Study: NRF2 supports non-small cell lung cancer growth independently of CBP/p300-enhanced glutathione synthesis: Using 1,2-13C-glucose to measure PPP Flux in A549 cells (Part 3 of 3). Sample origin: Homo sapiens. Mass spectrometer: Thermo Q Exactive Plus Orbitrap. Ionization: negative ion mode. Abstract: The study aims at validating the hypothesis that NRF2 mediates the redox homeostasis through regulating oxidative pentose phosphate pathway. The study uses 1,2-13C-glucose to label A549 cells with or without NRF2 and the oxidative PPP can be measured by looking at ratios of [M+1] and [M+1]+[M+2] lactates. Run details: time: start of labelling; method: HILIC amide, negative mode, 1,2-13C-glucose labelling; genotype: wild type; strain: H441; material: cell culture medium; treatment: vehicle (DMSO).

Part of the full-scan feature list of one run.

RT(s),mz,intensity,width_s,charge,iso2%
55,341.270,9.7e4,2,-,-
55,92.994,9.7e4,4,-,-
55,655.422,8.7e4,3,-,-
55,508.281,7.2e4,2,-,-
55,494.958,7.2e4,2,-,-
55,241.144,6.9e4,3,-,-
56,339.327,7.2e5,3,1,-
56,505.051,4.4e5,3,-,-
56,583.048,4.2e5,4,-,-
56,285.011,3.5e5,3,-,-
56,493.069,2.6e5,3,1,-
56,388.816,2.3e5,2,-,-
56,386.819,1.8e5,2,-,-
56,148.905,1.6e5,4,-,-
56,354.855,1.6e5,2,-,-
56,513.219,1.6e5,2,-,-
56,511.276,1.3e5,3,-,-
56,699.290,1.2e5,2,-,-
56,479.053,1.1e5,2,-,-
56,507.048,9.7e4,2,-,-
56,471.173,7.5e4,1,-,-
56,357.150,7.4e4,1,-,-
56,226.061,7.2e4,3,-,-
56,311.295,1.1e6,3,1,-
56,351.185,3.8e5,3,-,-
56,226.006,2.7e5,4,-,-
56,451.058,2.0e5,2,-,-
56,301.006,1.3e5,3,-,-
56,390.813,1.1e5,2,-,-
56,713.054,8.5e4,3,-,-
56,388.155,1.0e6,3,1,-
56,343.170,4.1e5,3,1,-
56,282.995,2.3e5,5,-,-
56,264.161,1.9e5,2,-,-
56,183.138,1.4e5,6,-,-
56,239.129,5.3e5,3,-,-
56,567.052,3.9e5,3,-,-
56,169.876,2.7e5,4,-,-
56,286.273,1.7e5,4,-,-
56,195.138,9.9e4,4,-,-
57,242.176,1.3e6,3,1,-
57,431.032,1.3e6,3,1,24
57,493.033,1.2e6,3,1,23
57,233.154,7.3e5,3,1,-
57,582.050,6.7e5,4,-,-
57,416.051,5.7e5,3,1,-
57,479.017,5.4e5,3,1,23
57,657.317,4.8e5,2,1,-
57,641.015,4.4e5,3,-,-
57,68.994,3.7e5,4,-,-
57,369.301,3.5e5,3,-,-
57,506.051,1.9e5,6,-,-
57,493.015,1.6e5,4,-,-
57,403.288,1.3e5,2,-,-
57,583.027,8.9e4,3,-,-
57,176.997,8.1e4,3,-,-
57,315.075,1.1e6,5,-,-
57,365.267,8.7e5,3,1,-
57,566.997,7.9e5,3,1,35
57,117.018,5.3e5,8,-,-
57,449.043,5.0e5,4,1,31
57,70.816,3.2e5,3,-,-
57,93.000,3.0e5,3,-,-
57,699.001,2.7e5,3,1,-
57,235.064,2.5e5,4,-,-
57,326.270,2.5e5,3,-,-
57,377.039,2.3e5,3,-,-
57,167.019,2.2e5,4,-,-
57,660.027,1.9e5,2,-,-
57,126.904,1.9e5,3,-,-
57,270.995,1.8e5,3,-,-
57,421.299,1.7e5,4,-,-
57,286.990,1.7e5,3,-,-
57,209.118,1.3e5,4,-,-
57,373.278,1.2e5,1,-,-
57,579.068,1.1e5,3,-,-
57,562.874,1.1e5,6,-,-
57,263.165,9.2e4,5,-,-
57,487.038,9.1e4,1,-,-
57,357.014,1.2e6,4,-,-
57,119.016,1.1e6,56,-,-
57,383.881,4.5e5,18,-,-
57,329.270,4.2e5,3,1,-
57,297.280,4.1e5,4,-,-
57,639.035,3.8e5,2,1,-
57,389.077,3.2e5,3,-,-
57,277.166,3.1e5,2,-,-
57,642.016,3.0e5,3,1,-
57,381.195,2.4e5,2,-,-
57,568.052,2.3e5,3,-,-
57,659.026,2.1e5,4,-,-
57,337.187,2.0e5,2,-,-
57,399.323,1.9e5,3,-,-
57,390.240,1.6e5,2,-,-
57,279.233,1.6e5,4,-,-
57,428.873,1.2e5,2,-,-
57,194.988,1.1e5,3,-,-
57,538.411,1.1e5,2,-,-
57,658.516,7.1e5,2,1,-
57,488.238,5.7e5,2,1,-
